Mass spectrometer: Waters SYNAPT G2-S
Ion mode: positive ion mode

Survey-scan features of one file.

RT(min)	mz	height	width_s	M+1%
11.99	584.3302	7.2e3	30	-
11.99	133.0647	4.9e3	26	-
11.99	341.3034	4.5e3	77	-
11.99	333.2029	2.7e3	35	-
11.99	235.1681	2.0e3	21	-
12.05	319.2411	9.5e3	26	-
12.05	507.2598	9.2e3	12	-
12.05	357.2771	7.2e3	25	-
12.05	510.3163	6.1e3	25	-
12.05	373.1964	4.1e3	51	-
12.05	443.3129	3.8e3	47	-
12.05	361.1988	3.8e3	34	-
12.05	315.1938	2.8e3	39	-
12.05	273.0054	2.7e3	34	-
12.05	214.9673	1.6e3	30	-
12.05	277.1414	1.4e3	21	-
12.13	423.3244	7.4e3	21	-
12.13	353.2463	6.7e3	16	-
12.13	194.9593	6.0e3	39	-
12.13	343.2247	5.6e3	17	-
12.13	221.0808	4.9e3	56	-
12.13	325.2145	4.8e3	30	-
12.13	259.1679	3.1e3	26	-
12.13	275.2000	2.3e3	30	-
12.13	100.9571	1.9e3	60	-
12.19	285.2203	8.6e3	17	-
12.19	560.3286	7.2e3	39	46
12.19	538.3476	6.0e3	69	38
12.19	498.2571	5.2e3	21	-
12.19	795.5070	4.6e3	25	-
12.19	213.9695	3.1e3	34	-
12.19	226.9852	3.0e3	34	-
12.19	819.5075	3.0e3	34	-
12.19	844.5257	2.9e3	42	-
12.19	238.0013	1.7e3	25	-
12.28	506.3228	6.6e3	21	44
12.28	240.0943	5.2e3	17	-
12.28	196.9750	4.6e3	39	-
12.28	329.2475	4.0e3	39	-
12.28	139.9878	2.3e3	64	-
12.34	365.3188	8.1e3	14	-
12.34	293.2096	7.1e3	30	-
12.34	317.2100	6.2e3	30	-
12.34	481.2945	4.1e3	22	-
12.34	165.0482	3.6e3	102	-
12.49	431.3132	4.1e3	30	-
12.49	166.0628	2.0e3	34	-
12.55	203.1790	5.7e3	25	-
12.55	216.0629	4.3e3	25	-
12.63	484.2508	9.7e3	34	-
12.63	560.2948	7.1e3	12	-
12.63	371.1835	3.3e3	65	-
12.63	251.0911	2.3e3	39	-
12.69	237.0756	8.0e3	51	-
12.69	215.1791	7.6e3	26	-
12.69	179.0344	7.2e3	14	-
12.69	805.5549	6.7e3	21	-
12.69	153.0035	6.6e3	17	-
12.69	134.9929	4.9e3	51	-
12.69	137.0087	3.5e3	44	-
12.69	197.0445	2.4e3	47	-
12.84	258.1093	9.4e3	21	-
12.92	319.2251	9.1e3	21	-
12.92	155.0106	8.2e3	12	-
12.92	227.1785	7.5e3	35	-
12.92	121.1014	6.7e3	30	-
12.92	171.1162	5.3e3	21	-
13.05	177.1120	7.8e3	34	-
13.13	445.2865	1.9e3	48	-
13.19	311.2565	4.2e3	51	-
13.28	696.4304	8.3e3	26	29
13.28	849.5362	4.2e3	18	-
13.28	759.4270	3.6e3	56	-
13.34	439.8217	9.5e3	13	-
13.34	733.5520	8.8e3	48	-
13.34	470.3480	7.2e3	16	-
13.34	762.5807	6.8e3	26	-
13.34	221.1376	5.7e3	30	-
13.34	802.4730	5.3e3	43	-
13.34	740.4565	5.2e3	26	-
13.34	265.1637	4.0e3	30	-
13.34	462.2645	3.4e3	26	-
13.34	243.1500	3.3e3	26	-
13.34	627.5304	2.9e3	76	-
13.42	161.1324	7.1e3	35	-
13.42	215.1789	5.9e3	39	-
13.42	109.1014	5.3e3	51	-
13.42	243.2105	4.5e3	30	-
13.49	679.4357	8.4e3	18	-
13.49	636.4166	5.0e3	18	-
13.55	843.6534	3.6e3	52	-
13.63	185.1323	8.8e3	57	-
13.63	133.1014	8.0e3	48	-
13.63	421.3506	7.3e3	21	-
13.63	147.1170	6.6e3	48	-
13.63	524.4059	4.5e3	21	-
13.63	808.2781	4.2e3	35	-
13.63	531.3839	4.1e3	21	-
13.63	758.5214	3.9e3	44	64
13.63	808.1745	3.2e3	34	123
13.63	399.3067	2.9e3	18	-
13.63	806.8067	2.8e3	18	79
13.69	795.5674	9.2e3	34	-
13.69	480.3787	6.6e3	21	-
13.69	807.3376	5.1e3	44	-
13.69	377.3248	3.9e3	18	-
13.69	688.3929	3.8e3	25	-
13.69	676.4523	3.2e3	26	-
13.69	807.0761	2.8e3	30	-
13.69	806.9911	2.3e3	44	-
13.69	766.5715	2.2e3	46	-
13.78	282.2780	7.3e3	39	-
13.78	177.1638	6.6e3	48	-
13.78	123.1170	3.6e3	81	-
13.78	808.3609	3.1e3	35	132
13.78	806.9142	3.0e3	34	-
13.78	807.9802	2.7e3	35	102
13.78	807.8608	2.4e3	35	101
13.84	737.4480	8.3e3	55	-
13.84	806.7605	7.7e3	25	34
13.84	671.4987	7.1e3	21	-
13.84	811.4615	6.5e3	44	-
13.84	576.3981	6.2e3	21	-
13.84	808.2323	5.6e3	21	-
13.84	807.8189	5.5e3	30	-
13.84	756.4777	5.1e3	39	-
13.84	508.3733	4.8e3	18	-
13.84	597.4820	4.6e3	46	-
13.84	806.9592	4.5e3	30	95
13.84	740.5141	3.9e3	34	-
13.84	807.9160	3.5e3	30	-
13.84	808.2944	3.3e3	26	-
13.84	808.1449	2.9e3	44	93
13.84	807.1140	2.9e3	26	-
13.84	441.3201	2.6e3	35	-
13.84	807.9958	2.5e3	35	153
13.84	807.0210	2.5e3	35	-
13.84	807.4324	2.4e3	30	109
13.84	823.5958	2.4e3	34	-
13.84	806.8234	2.2e3	21	-
13.93	667.2804	8.7e3	51	32
13.93	627.2898	7.8e3	43	29
13.93	808.0786	5.0e3	35	-
13.93	808.0155	3.4e3	34	-
13.93	808.0368	2.9e3	30	-
13.93	809.0968	1.9e3	30	-
13.93	609.2797	1.8e3	21	-
13.93	807.8923	1.6e3	39	147
13.99	813.5027	9.4e3	16	-
13.99	355.0686	3.8e3	30	-
13.99	748.5006	3.2e3	26	-
13.99	714.5846	2.4e3	44	-
14.05	651.5308	8.4e3	35	50
14.05	520.3733	5.6e3	30	-
14.05	839.5188	5.1e3	21	-
14.05	749.5074	2.8e3	39	-
14.13	317.0622	6.5e3	51	-
14.13	335.0727	3.8e3	46	-
14.13	280.0957	2.9e3	125	-
14.13	800.5228	2.4e3	30	-
14.20	551.5006	9.5e3	64	38
14.20	748.5235	5.8e3	26	75
14.20	441.2381	5.2e3	51	-
14.20	641.2656	5.2e3	39	-
14.20	718.5337	4.2e3	39	-
14.20	155.0105	3.5e3	51	-
14.20	370.2762	2.4e3	17	-
14.20	203.1790	2.2e3	65	-
14.28	773.5050	9.6e3	39	-
14.28	828.4913	9.4e3	21	-
14.28	704.4832	8.8e3	26	46
14.28	463.2198	6.4e3	39	-
14.28	834.5212	6.0e3	46	-
14.28	834.5336	5.7e3	39	-
14.28	689.5280	5.5e3	30	-
14.28	485.2013	5.2e3	43	-
14.28	822.5950	5.1e3	69	-
14.28	842.5016	4.6e3	18	-
14.28	789.5458	3.0e3	21	-
14.28	606.2988	1.9e3	34	-
14.34	818.4950	3.6e3	39	-
14.34	697.2124	2.5e3	34	-
14.43	635.5209	9.6e3	51	39
14.43	722.4708	8.9e3	21	-
14.43	341.7755	8.1e3	21	-
14.43	603.5321	7.8e3	46	53
14.43	251.6637	7.6e3	26	-
14.43	229.6509	7.1e3	26	-
14.43	265.1638	6.6e3	12	-
14.43	311.2355	6.4e3	21	-
14.43	591.3599	6.4e3	65	-
14.43	621.5422	6.3e3	56	49
14.43	589.4797	6.2e3	39	36
14.43	607.4896	6.1e3	94	-
14.43	845.7165	4.8e3	39	51
14.43	293.2251	4.8e3	21	-
14.43	425.3226	4.4e3	51	-
14.43	617.5096	3.9e3	67	-
14.43	577.5153	3.8e3	55	-
14.43	837.5363	3.5e3	39	-
14.43	743.4681	3.2e3	39	-
14.43	579.5311	3.0e3	46	-
14.43	561.2796	2.5e3	47	-
14.49	281.0503	8.2e3	26	-
14.49	684.5736	6.1e3	83	38
14.49	698.5881	5.9e3	78	62
14.49	792.5909	3.5e3	43	-
14.55	795.5128	8.7e3	21	-
14.55	842.5800	8.4e3	48	-
14.55	794.6026	7.5e3	48	53
14.55	768.5869	4.5e3	55	-
14.55	670.5570	2.9e3	48	-
14.55	712.6047	2.6e3	76	-
14.55	717.5580	2.5e3	30	-
14.63	555.2667	4.2e3	17	-
14.63	601.2747	1.6e3	17	-
14.70	456.2158	5.5e3	17	-
14.70	783.6111	4.7e3	21	90
14.70	245.2256	3.6e3	18	-
14.70	825.5606	2.9e3	26	-
14.78	311.2930	6.3e3	25	-
14.78	783.4928	5.6e3	56	-
14.78	735.5658	5.2e3	67	-
14.78	185.0764	4.9e3	43	-
14.78	783.6427	4.2e3	30	64
14.78	788.4699	2.6e3	25	-
14.84	388.2498	5.2e3	18	-
14.84	782.9512	3.8e3	18	117
14.84	783.2133	3.6e3	25	-
14.84	782.9094	3.6e3	18	-
14.84	547.2397	3.5e3	18	-
14.84	784.0350	3.4e3	39	-
14.84	783.0960	3.1e3	16	-
14.84	783.9076	2.9e3	25	103
14.84	784.1255	2.9e3	18	-
14.84	553.2486	2.7e3	18	-
14.93	782.5122	9.4e3	35	-
14.93	816.5704	7.9e3	67	-
14.93	721.5017	5.5e3	18	-
14.93	783.0043	4.4e3	21	74
14.93	784.3389	3.4e3	18	-
14.93	783.3320	2.7e3	25	-
14.99	723.4881	9.3e3	21	-
14.99	797.5065	7.3e3	30	-
14.99	647.4977	7.2e3	18	-
14.99	787.4632	6.6e3	56	-
14.99	784.1864	5.9e3	26	95
14.99	797.5328	5.6e3	21	-
14.99	810.5306	5.5e3	37	-
14.99	373.1197	4.5e3	46	-
14.99	387.2859	4.2e3	25	-
14.99	750.5263	2.5e3	25	-
15.05	794.5638	5.7e3	46	-
15.14	843.5704	5.9e3	43	-
15.14	772.5420	3.4e3	43	-
15.14	785.4836	3.2e3	30	-
15.20	740.4605	8.1e3	30	-
15.20	341.3401	7.4e3	13	-
15.20	696.4342	7.0e3	26	-
15.20	295.6893	6.6e3	13	-
15.20	652.4081	6.5e3	18	-
15.20	385.3652	6.0e3	13	-
15.20	719.5168	3.9e3	60	-
15.20	801.5082	2.4e3	30	-
15.20	849.2659	2.4e3	35	-
15.28	747.5706	9.3e3	39	-
15.28	782.4875	9.2e3	43	-
15.28	754.4732	5.9e3	18	-
15.28	844.6023	5.7e3	35	58
15.34	441.2955	7.6e3	25	-
15.34	818.5978	6.6e3	30	-
15.34	788.5369	6.6e3	34	-
15.34	828.5088	4.7e3	18	-
15.34	285.3336	2.4e3	69	-
15.43	792.5771	7.8e3	26	-
15.43	706.5337	6.5e3	21	-
15.43	230.2474	5.3e3	106	-
15.43	841.4947	4.7e3	48	-
15.43	773.5815	4.6e3	69	-
15.43	695.4591	3.2e3	21	-
15.43	811.5368	1.9e3	21	-
15.49	703.5703	8.6e3	39	50
15.49	587.2947	8.0e3	21	-
15.49	669.2947	6.1e3	17	-
15.49	838.4994	6.0e3	12	-
15.49	627.5299	5.8e3	21	-
15.49	641.2654	5.4e3	17	-
15.49	271.2406	4.3e3	16	-
15.49	818.5217	4.2e3	42	-
15.49	806.4958	4.0e3	17	-
15.49	826.5652	3.6e3	51	-
15.49	104.1071	2.2e3	21	-
15.55	441.2370	8.0e3	26	-
15.55	317.0620	7.4e3	26	-
15.55	449.2649	7.3e3	16	-
15.55	725.5522	6.1e3	12	-
15.55	810.5171	6.1e3	60	-
15.55	808.5044	5.7e3	16	59
15.55	747.4913	5.4e3	12	-
15.55	335.0728	5.0e3	26	-
15.55	597.4824	4.2e3	21	-
15.55	830.4893	3.1e3	16	-
15.55	561.2783	3.0e3	21	-
15.55	508.4099	2.8e3	16	-
15.64	287.2360	9.3e3	26	21
15.64	520.2621	7.7e3	17	-
15.64	155.0104	7.6e3	21	-
15.64	393.2394	7.5e3	17	-
15.64	572.2928	7.3e3	17	49
15.64	562.3241	6.6e3	17	-
15.64	651.5301	5.7e3	21	-
15.64	627.2921	5.2e3	21	-
15.64	645.3319	5.0e3	21	-
15.64	784.5059	5.0e3	65	-
15.64	802.5372	3.8e3	25	-
15.64	629.3045	3.6e3	16	-
15.64	118.0865	3.4e3	17	-
15.64	265.2519	3.0e3	17	-
15.64	433.2306	2.9e3	17	-
15.64	459.2471	2.6e3	17	-
15.64	657.2369	2.6e3	21	-
15.64	464.3833	2.1e3	17	-
15.70	106.0501	7.4e3	17	-
15.78	518.3192	2.8e3	17	-
15.93	763.1366	8.5e3	21	135
15.93	839.3990	8.4e3	25	-
15.93	808.9832	7.1e3	21	-
15.93	814.8009	7.0e3	21	-
15.93	826.8818	6.1e3	21	-
15.93	792.4255	5.5e3	17	-
15.93	799.4259	5.2e3	21	82
15.93	840.0533	5.1e3	25	-
15.93	756.0015	5.0e3	21	-
15.93	815.5831	4.2e3	21	-
15.93	801.6205	4.0e3	26	-
15.93	730.1307	3.9e3	26	-
15.93	839.3481	3.8e3	21	-
15.93	843.5443	3.7e3	30	-
15.93	804.3878	3.7e3	26	-
15.99	809.0452	9.4e3	29	-
15.99	809.0936	9.1e3	17	-
15.99	808.6346	9.0e3	21	55
15.99	770.4652	8.5e3	21	-
15.99	827.9226	7.7e3	17	-
15.99	770.4220	6.8e3	29	-
15.99	827.7929	6.6e3	21	-
15.99	730.1762	6.6e3	12	-
15.99	839.4975	6.2e3	38	79
15.99	763.1860	5.9e3	25	-
15.99	839.2003	5.4e3	29	-
15.99	730.0879	5.1e3	21	-
15.99	832.6489	5.1e3	30	-
15.99	799.4070	4.1e3	33	-
16.05	808.6874	9.3e3	21	-
16.05	799.6117	7.6e3	12	-
16.05	799.5686	6.6e3	30	-
16.05	839.4441	6.0e3	21	-
16.05	246.8617	4.8e3	30	-
16.05	826.7850	4.7e3	29	-
16.05	763.2204	4.6e3	21	-
16.05	735.4046	3.9e3	21	-
16.13	763.3601	5.2e3	26	-
16.13	230.8891	3.9e3	38	-
16.19	190.9331	3.7e3	17	-
16.19	217.8594	2.5e3	20	-
16.19	280.0956	2.2e3	28	-
16.19	258.8854	2.1e3	20	-
16.19	348.0692	1.9e3	40	-
16.19	136.0618	1.8e3	40	-
16.27	301.0743	2.7e3	37	-
16.27	496.3376	1.5e3	33	-
16.33	250.8992	1.4e3	68	-
16.33	240.8833	1.3e3	36	-
16.33	262.8601	1.3e3	36	-
16.41	396.7899	1.0e3	72	-
16.41	373.8143	5.7e2	44	-
16.47	307.8603	3.5e3	64	22
16.47	285.8801	9.6e2	64	-
16.47	348.8871	8.7e2	33	-
16.47	542.3203	8.3e2	40	-
16.47	323.8307	7.0e2	20	-
16.47	296.8387	6.5e2	36	-
16.47	524.3713	6.1e2	23	-
16.47	267.8748	5.9e2	35	-
16.47	313.8805	5.2e2	64	-
16.47	375.8474	5.0e2	56	-
16.47	269.8750	4.4e2	35	-
16.53	279.8640	1.8e3	84	-
16.53	392.8155	1.7e3	61	-
16.53	290.8581	9.4e2	51	-
16.53	385.8054	8.8e2	33	-
16.53	301.8459	8.4e2	84	-
16.53	419.7812	8.4e2	61	-
16.53	408.7854	7.8e2	48	-
16.53	353.8327	5.1e2	40	-
16.53	330.8461	4.8e2	63	-
16.53	370.0498	4.7e2	61	-
16.53	361.8105	3.4e2	40	-
16.53	515.7597	2.8e2	31	-
16.61	413.2643	2.4e3	302	33
